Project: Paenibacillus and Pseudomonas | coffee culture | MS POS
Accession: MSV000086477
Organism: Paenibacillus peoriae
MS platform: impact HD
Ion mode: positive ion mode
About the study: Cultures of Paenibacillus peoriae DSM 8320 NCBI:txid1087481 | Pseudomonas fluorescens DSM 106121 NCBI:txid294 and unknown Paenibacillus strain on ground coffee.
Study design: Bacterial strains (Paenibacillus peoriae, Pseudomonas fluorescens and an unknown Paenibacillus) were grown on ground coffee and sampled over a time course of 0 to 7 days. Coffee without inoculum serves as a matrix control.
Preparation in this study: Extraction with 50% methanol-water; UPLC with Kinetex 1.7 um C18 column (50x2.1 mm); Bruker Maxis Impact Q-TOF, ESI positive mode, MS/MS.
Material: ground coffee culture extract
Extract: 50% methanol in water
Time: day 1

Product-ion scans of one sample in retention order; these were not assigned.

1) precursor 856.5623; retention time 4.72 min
mz:537.3978 ab:20 / mz:425.3134 ab:18 / mz:424.3085 ab:91 / mz:321.1467 ab:9 / mz:320.1442 ab:45 / mz:312.2202 ab:16 / mz:311.2165 ab:100 / mz:198.1197 ab:7 / mz:155.0467 ab:10 / mz:86.0479 ab:15

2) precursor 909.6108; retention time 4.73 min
mz:665.4260 ab:100 / mz:591.3674 ab:35 / mz:576.3748 ab:88 / mz:495.3126 ab:42 / mz:491.2824 ab:35 / mz:478.3057 ab:34 / mz:477.3029 ab:92 / mz:394.2578 ab:76 / mz:295.1833 ab:89 / mz:182.0868 ab:61

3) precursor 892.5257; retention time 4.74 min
mz:892.5255 ab:100 / mz:747.4542 ab:1 / mz:746.4547 ab:2 / mz:745.4519 ab:6 / mz:439.2910 ab:1 / mz:438.2882 ab:1 / mz:325.1966 ab:1 / mz:321.1480 ab:1 / mz:320.1435 ab:1

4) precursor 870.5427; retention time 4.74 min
mz:551.3781 ab:25 / mz:439.2921 ab:25 / mz:438.2886 ab:100 / mz:326.1998 ab:15 / mz:325.1968 ab:83 / mz:321.1474 ab:14 / mz:320.1451 ab:93 / mz:319.1608 ab:11 / mz:155.0470 ab:12 / mz:86.0478 ab:20

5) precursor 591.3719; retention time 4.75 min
mz:591.3717 ab:100 / mz:589.3543 ab:3 / mz:479.2860 ab:12 / mz:478.2829 ab:54 / mz:432.2741 ab:6 / mz:366.1969 ab:3 / mz:365.1927 ab:14 / mz:313.2558 ab:4 / mz:282.9981 ab:2 / mz:195.0576 ab:5

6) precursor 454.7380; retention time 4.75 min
mz:454.7396 ab:49 / mz:382.2021 ab:12 / mz:381.7014 ab:50 / mz:381.1994 ab:100 / mz:358.1942 ab:11 / mz:353.1873 ab:16 / mz:352.6865 ab:40 / mz:329.6820 ab:7 / mz:290.1590 ab:8 / mz:120.0399 ab:47

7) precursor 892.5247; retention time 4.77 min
mz:892.5248 ab:100 / mz:747.4574 ab:1 / mz:746.4553 ab:3 / mz:745.4518 ab:8 / mz:439.2911 ab:1 / mz:438.2882 ab:1 / mz:325.1969 ab:1 / mz:320.1450 ab:1

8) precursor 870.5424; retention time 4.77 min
mz:551.3788 ab:20 / mz:439.2919 ab:23 / mz:438.2888 ab:93 / mz:433.2367 ab:9 / mz:326.1998 ab:14 / mz:325.1969 ab:86 / mz:321.1480 ab:17 / mz:320.1449 ab:100 / mz:155.0469 ab:12 / mz:86.0480 ab:23

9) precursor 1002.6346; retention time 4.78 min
mz:759.4526 ab:33 / mz:758.4505 ab:86 / mz:687.4120 ab:34 / mz:670.4035 ab:30 / mz:669.4002 ab:100 / mz:588.3392 ab:47 / mz:570.3273 ab:83 / mz:487.2865 ab:67 / mz:388.2119 ab:68 / mz:275.1194 ab:28

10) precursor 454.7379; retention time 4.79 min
mz:454.7393 ab:29 / mz:382.2028 ab:9 / mz:381.7008 ab:42 / mz:381.1995 ab:100 / mz:353.1879 ab:18 / mz:352.6867 ab:42 / mz:332.1788 ab:11 / mz:195.0564 ab:8 / mz:160.0410 ab:11 / mz:120.0394 ab:47

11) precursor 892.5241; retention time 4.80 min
mz:892.5251 ab:100 / mz:747.4576 ab:1 / mz:746.4547 ab:3 / mz:745.4521 ab:8 / mz:574.3930 ab:1 / mz:461.3063 ab:2 / mz:348.2147 ab:1 / mz:321.1500 ab:1 / mz:320.1455 ab:4 / mz:235.1188 ab:2

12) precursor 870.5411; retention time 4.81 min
mz:551.3774 ab:20 / mz:439.2912 ab:21 / mz:438.2887 ab:100 / mz:326.2000 ab:17 / mz:325.1967 ab:90 / mz:321.1476 ab:16 / mz:320.1447 ab:95 / mz:297.2005 ab:10 / mz:155.0459 ab:12 / mz:86.0480 ab:23

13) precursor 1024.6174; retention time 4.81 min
mz:1024.6166 ab:100 / mz:1022.5938 ab:2 / mz:1021.5734 ab:2 / mz:1020.5494 ab:2 / mz:911.5301 ab:2 / mz:576.3776 ab:2 / mz:542.3162 ab:1 / mz:520.3383 ab:3 / mz:477.3024 ab:2 / mz:184.0435 ab:3

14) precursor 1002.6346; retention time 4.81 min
mz:1000.5736 ab:41 / mz:999.5690 ab:100 / mz:998.5674 ab:58 / mz:759.4536 ab:14 / mz:758.4496 ab:34 / mz:669.3991 ab:41 / mz:588.3366 ab:18 / mz:570.3256 ab:27 / mz:487.2862 ab:27 / mz:388.2116 ab:21

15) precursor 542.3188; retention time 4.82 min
mz:542.3204 ab:18 / mz:485.2485 ab:4 / mz:484.2460 ab:26 / mz:483.2425 ab:100 / mz:337.2591 ab:17 / mz:146.9456 ab:24 / mz:104.0627 ab:21

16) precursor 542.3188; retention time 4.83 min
mz:542.3187 ab:14 / mz:485.2481 ab:4 / mz:484.2466 ab:26 / mz:483.2428 ab:100 / mz:337.2589 ab:13 / mz:146.9455 ab:20 / mz:104.0627 ab:27 / mz:86.0477 ab:4

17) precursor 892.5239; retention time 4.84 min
mz:892.5243 ab:100 / mz:746.4539 ab:3 / mz:745.4514 ab:6 / mz:542.3192 ab:2 / mz:461.3058 ab:5 / mz:349.2069 ab:2 / mz:348.2141 ab:5 / mz:321.1471 ab:2 / mz:320.1445 ab:10 / mz:235.1201 ab:7

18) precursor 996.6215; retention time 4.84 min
mz:996.6216 ab:100 / mz:883.5396 ab:2 / mz:578.3535 ab:2 / mz:543.3257 ab:2 / mz:542.3190 ab:7 / mz:521.3389 ab:2 / mz:520.3367 ab:9 / mz:465.2626 ab:3 / mz:184.0429 ab:2 / mz:104.0622 ab:2

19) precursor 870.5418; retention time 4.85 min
mz:551.3797 ab:18 / mz:439.2925 ab:21 / mz:438.2881 ab:95 / mz:326.2005 ab:17 / mz:325.1965 ab:90 / mz:321.1486 ab:18 / mz:320.1443 ab:100 / mz:297.1990 ab:11 / mz:155.0471 ab:12 / mz:86.0478 ab:20

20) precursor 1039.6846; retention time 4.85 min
mz:1039.6763 ab:9 / mz:542.3206 ab:6 / mz:522.3423 ab:4 / mz:521.3386 ab:28 / mz:520.3358 ab:100 / mz:184.0428 ab:21 / mz:104.0625 ab:12

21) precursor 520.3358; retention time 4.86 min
mz:520.3358 ab:15 / mz:185.0463 ab:6 / mz:184.0430 ab:100 / mz:124.9595 ab:7 / mz:104.0626 ab:21 / mz:86.0477 ab:5

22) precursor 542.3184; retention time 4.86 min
mz:542.3210 ab:16 / mz:484.2460 ab:25 / mz:483.2432 ab:100 / mz:337.2602 ab:14 / mz:146.9453 ab:25 / mz:104.0625 ab:28 / mz:86.0479 ab:5

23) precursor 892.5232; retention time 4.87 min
mz:892.5241 ab:100 / mz:746.4515 ab:3 / mz:745.4501 ab:9 / mz:477.3075 ab:3 / mz:461.3056 ab:5 / mz:348.2139 ab:5 / mz:320.1448 ab:11 / mz:295.1792 ab:3 / mz:235.1197 ab:4 / mz:182.0868 ab:4

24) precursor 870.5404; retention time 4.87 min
mz:551.3781 ab:25 / mz:439.2913 ab:22 / mz:438.2889 ab:100 / mz:433.2322 ab:10 / mz:326.2009 ab:14 / mz:325.1964 ab:83 / mz:321.1480 ab:18 / mz:320.1443 ab:97 / mz:155.0457 ab:14 / mz:86.0480 ab:21

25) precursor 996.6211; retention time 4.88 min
mz:996.6207 ab:100 / mz:927.5601 ab:10 / mz:570.3288 ab:7 / mz:542.3196 ab:9 / mz:521.3379 ab:6 / mz:520.3355 ab:14 / mz:483.2432 ab:5 / mz:465.2646 ab:5 / mz:445.1955 ab:5 / mz:320.1452 ab:9

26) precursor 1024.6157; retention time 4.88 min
mz:1024.6173 ab:100 / mz:1022.5970 ab:9 / mz:1021.5702 ab:8 / mz:542.3182 ab:15 / mz:521.3475 ab:6 / mz:520.3364 ab:28 / mz:320.1452 ab:5 / mz:295.1870 ab:5 / mz:184.0416 ab:6 / mz:104.0626 ab:6

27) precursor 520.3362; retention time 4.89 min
mz:520.3365 ab:11 / mz:313.2572 ab:5 / mz:185.0464 ab:6 / mz:184.0431 ab:100 / mz:146.9456 ab:5 / mz:124.9596 ab:6 / mz:104.0626 ab:19 / mz:86.0478 ab:5

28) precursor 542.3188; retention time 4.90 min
mz:542.3218 ab:15 / mz:484.2455 ab:23 / mz:483.2431 ab:100 / mz:337.2609 ab:18 / mz:146.9455 ab:29 / mz:104.0628 ab:27 / mz:86.0483 ab:7

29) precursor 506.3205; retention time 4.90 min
mz:504.2275 ab:11 / mz:338.2632 ab:31 / mz:337.2593 ab:91 / mz:195.0573 ab:100 / mz:184.0414 ab:17 / mz:170.0250 ab:11 / mz:160.0412 ab:15 / mz:151.0401 ab:12 / mz:138.0302 ab:11 / mz:72.0280 ab:26

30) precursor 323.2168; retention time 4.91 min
mz:323.2180 ab:50 / mz:210.1406 ab:12 / mz:209.1385 ab:100 / mz:208.1311 ab:5 / mz:194.1131 ab:6

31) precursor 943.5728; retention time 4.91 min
mz:943.5709 ab:100 / mz:544.3475 ab:10 / mz:518.3145 ab:4 / mz:438.2881 ab:7 / mz:431.2549 ab:9 / mz:394.2542 ab:5 / mz:325.1984 ab:5 / mz:195.0578 ab:5 / mz:184.0448 ab:6 / mz:86.0473 ab:5

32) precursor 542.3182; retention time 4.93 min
mz:542.3190 ab:14 / mz:484.2466 ab:23 / mz:483.2426 ab:100 / mz:337.2591 ab:14 / mz:146.9454 ab:23 / mz:104.0627 ab:19 / mz:86.0471 ab:6

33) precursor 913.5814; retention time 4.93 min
mz:913.5829 ab:100 / mz:911.5664 ab:2 / mz:800.4938 ab:3 / mz:592.4428 ab:5 / mz:480.3544 ab:2 / mz:479.3528 ab:10 / mz:367.2639 ab:3 / mz:366.2627 ab:7 / mz:320.1441 ab:4 / mz:253.1676 ab:4

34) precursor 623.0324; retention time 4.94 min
mz:623.0320 ab:100 / mz:558.0119 ab:35 / mz:541.0032 ab:9 / mz:540.0026 ab:82 / mz:477.9833 ab:32 / mz:475.9879 ab:18 / mz:455.9814 ab:12 / mz:415.9629 ab:10 / mz:413.9669 ab:14 / mz:393.9615 ab:16

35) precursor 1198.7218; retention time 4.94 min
mz:1198.7218 ab:100 / mz:1196.6949 ab:6 / mz:1195.6940 ab:6 / mz:1194.6924 ab:4 / mz:779.5189 ab:2 / mz:666.4240 ab:2 / mz:665.4252 ab:2 / mz:542.3197 ab:3 / mz:520.3354 ab:3 / mz:184.0419 ab:2

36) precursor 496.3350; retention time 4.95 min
mz:496.3347 ab:10 / mz:185.0466 ab:6 / mz:184.0431 ab:100 / mz:124.9595 ab:5 / mz:104.0626 ab:12

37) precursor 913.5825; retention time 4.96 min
mz:913.5822 ab:100 / mz:800.4955 ab:3 / mz:592.4437 ab:8 / mz:480.3546 ab:7 / mz:479.3536 ab:22 / mz:433.2388 ab:3 / mz:367.2663 ab:4 / mz:366.2616 ab:19 / mz:320.1451 ab:12 / mz:253.1702 ab:8

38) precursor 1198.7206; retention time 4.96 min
mz:1198.7216 ab:100 / mz:1196.6863 ab:4 / mz:1195.6907 ab:5 / mz:1194.6921 ab:4 / mz:779.5193 ab:2 / mz:520.3278 ab:2 / mz:518.3162 ab:7 / mz:497.3386 ab:2 / mz:496.3333 ab:6 / mz:184.0431 ab:2

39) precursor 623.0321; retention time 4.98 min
mz:623.0341 ab:100 / mz:558.0165 ab:30 / mz:541.0023 ab:9 / mz:540.0012 ab:89 / mz:477.9810 ab:35 / mz:475.9863 ab:18 / mz:455.9786 ab:14 / mz:415.9636 ab:9 / mz:413.9666 ab:10 / mz:393.9620 ab:16

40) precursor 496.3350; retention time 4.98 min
mz:496.3353 ab:13 / mz:313.2575 ab:5 / mz:185.0464 ab:6 / mz:184.0430 ab:100 / mz:124.9594 ab:7 / mz:104.0626 ab:23 / mz:86.0480 ab:5

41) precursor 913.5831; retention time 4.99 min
mz:913.5813 ab:100 / mz:801.4930 ab:2 / mz:800.4925 ab:3 / mz:518.3193 ab:2 / mz:496.3365 ab:4 / mz:479.3537 ab:3 / mz:366.2624 ab:3 / mz:320.1434 ab:2 / mz:253.1688 ab:2 / mz:184.0426 ab:1

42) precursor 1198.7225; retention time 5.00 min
mz:1198.7209 ab:100 / mz:1196.6986 ab:4 / mz:1195.6970 ab:7 / mz:1194.6903 ab:4 / mz:666.4264 ab:3 / mz:665.4278 ab:1 / mz:519.3171 ab:1 / mz:518.3170 ab:4 / mz:496.3360 ab:4 / mz:104.0625 ab:2

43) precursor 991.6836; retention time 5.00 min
mz:744.4699 ab:26 / mz:655.4184 ab:32 / mz:574.3600 ab:20 / mz:556.3465 ab:34 / mz:497.3401 ab:27 / mz:496.3367 ab:100 / mz:473.3078 ab:24 / mz:377.1678 ab:19 / mz:374.2322 ab:28 / mz:184.0429 ab:22

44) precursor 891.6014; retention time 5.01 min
mz:647.4122 ab:22 / mz:577.3801 ab:12 / mz:576.3741 ab:52 / mz:478.3057 ab:30 / mz:477.3007 ab:100 / mz:394.2605 ab:22 / mz:296.1853 ab:14 / mz:295.1834 ab:75 / mz:182.0870 ab:72 / mz:154.0879 ab:15

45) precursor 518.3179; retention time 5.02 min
mz:518.3188 ab:6 / mz:460.2456 ab:8 / mz:459.2417 ab:34 / mz:313.2579 ab:8 / mz:184.0429 ab:100 / mz:146.9464 ab:7 / mz:124.9601 ab:5 / mz:104.0627 ab:12

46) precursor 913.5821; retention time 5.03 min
mz:913.5825 ab:100 / mz:800.4928 ab:3 / mz:518.3185 ab:2 / mz:497.3427 ab:2 / mz:496.3370 ab:6 / mz:479.3554 ab:5 / mz:366.2614 ab:3 / mz:320.1438 ab:3 / mz:295.1804 ab:2 / mz:184.0430 ab:4

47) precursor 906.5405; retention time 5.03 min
mz:906.5402 ab:100 / mz:576.3772 ab:4 / mz:496.3332 ab:5 / mz:477.3020 ab:8 / mz:475.3168 ab:5 / mz:362.2306 ab:3 / mz:320.1419 ab:4 / mz:295.1819 ab:4 / mz:249.1368 ab:9 / mz:182.0882 ab:4

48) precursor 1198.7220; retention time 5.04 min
mz:1198.7207 ab:100 / mz:1196.6935 ab:5 / mz:1195.6952 ab:9 / mz:1194.6853 ab:7 / mz:779.5201 ab:2 / mz:666.4288 ab:3 / mz:577.3777 ab:2 / mz:518.3161 ab:2 / mz:496.3278 ab:2 / mz:184.0435 ab:2

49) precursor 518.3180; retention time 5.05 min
mz:518.3191 ab:10 / mz:473.1913 ab:5 / mz:460.2434 ab:14 / mz:459.2422 ab:65 / mz:313.2572 ab:20 / mz:195.0575 ab:5 / mz:184.0424 ab:100 / mz:146.9455 ab:20 / mz:104.0628 ab:24 / mz:86.0478 ab:10

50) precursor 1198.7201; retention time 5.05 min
mz:1198.7211 ab:100 / mz:1196.6947 ab:6 / mz:1195.6940 ab:14 / mz:1194.6976 ab:9 / mz:666.4253 ab:3 / mz:665.4246 ab:2 / mz:576.3787 ab:2 / mz:518.3197 ab:2 / mz:496.3348 ab:2 / mz:182.0869 ab:2

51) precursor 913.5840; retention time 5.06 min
mz:913.5836 ab:100 / mz:911.5365 ab:4 / mz:496.3357 ab:15 / mz:480.3587 ab:3 / mz:479.3500 ab:5 / mz:366.2610 ab:6 / mz:320.1471 ab:5 / mz:253.1685 ab:5 / mz:195.0620 ab:4 / mz:184.0413 ab:5

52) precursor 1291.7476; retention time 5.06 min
mz:1291.7463 ab:100 / mz:1289.7460 ab:2 / mz:872.5451 ab:2 / mz:759.4510 ab:3 / mz:669.3907 ab:2 / mz:544.3339 ab:6 / mz:522.3482 ab:2 / mz:461.2018 ab:2 / mz:184.0451 ab:2 / mz:104.0613 ab:2

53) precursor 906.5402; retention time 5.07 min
mz:906.5385 ab:100 / mz:496.3334 ab:11 / mz:477.3060 ab:11 / mz:475.3233 ab:12 / mz:362.2354 ab:13 / mz:320.1437 ab:27 / mz:250.1399 ab:12 / mz:249.1376 ab:91 / mz:184.0419 ab:7 / mz:182.0873 ab:9

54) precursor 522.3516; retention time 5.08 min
mz:522.3513 ab:17 / mz:185.0464 ab:6 / mz:184.0428 ab:100 / mz:124.9594 ab:6 / mz:104.0625 ab:22 / mz:86.0477 ab:5

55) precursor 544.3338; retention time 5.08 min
mz:544.3350 ab:15 / mz:487.2643 ab:4 / mz:486.2620 ab:22 / mz:485.2581 ab:100 / mz:339.2741 ab:16 / mz:146.9456 ab:18 / mz:104.0624 ab:28

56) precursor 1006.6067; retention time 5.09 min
mz:1006.6058 ab:100 / mz:1004.6144 ab:1 / mz:1003.6097 ab:1 / mz:1003.5414 ab:1 / mz:894.5079 ab:2 / mz:893.5182 ab:2 / mz:571.3311 ab:1 / mz:544.3299 ab:3 / mz:522.3521 ab:4 / mz:104.0635 ab:1

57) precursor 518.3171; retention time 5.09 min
mz:459.2398 ab:10 / mz:184.0427 ab:100 / mz:124.9594 ab:5 / mz:104.0624 ab:26 / mz:86.0480 ab:5

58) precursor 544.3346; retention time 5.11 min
mz:544.3334 ab:13 / mz:486.2598 ab:30 / mz:485.2589 ab:100 / mz:462.1975 ab:7 / mz:461.1977 ab:47 / mz:340.2791 ab:6 / mz:339.2741 ab:25 / mz:146.9454 ab:29 / mz:104.0625 ab:32 / mz:86.0482 ab:7

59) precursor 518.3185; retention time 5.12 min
mz:473.1931 ab:12 / mz:460.2458 ab:8 / mz:459.2415 ab:30 / mz:313.2582 ab:6 / mz:184.0428 ab:100 / mz:146.9447 ab:7 / mz:124.9599 ab:5 / mz:104.0626 ab:28 / mz:86.0482 ab:6

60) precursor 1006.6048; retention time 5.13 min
mz:1006.6046 ab:100 / mz:1004.6110 ab:8 / mz:1003.5920 ab:7 / mz:893.5209 ab:4 / mz:575.3822 ab:5 / mz:544.3348 ab:6 / mz:496.3340 ab:7 / mz:439.2116 ab:5 / mz:195.0615 ab:8 / mz:184.0424 ab:6
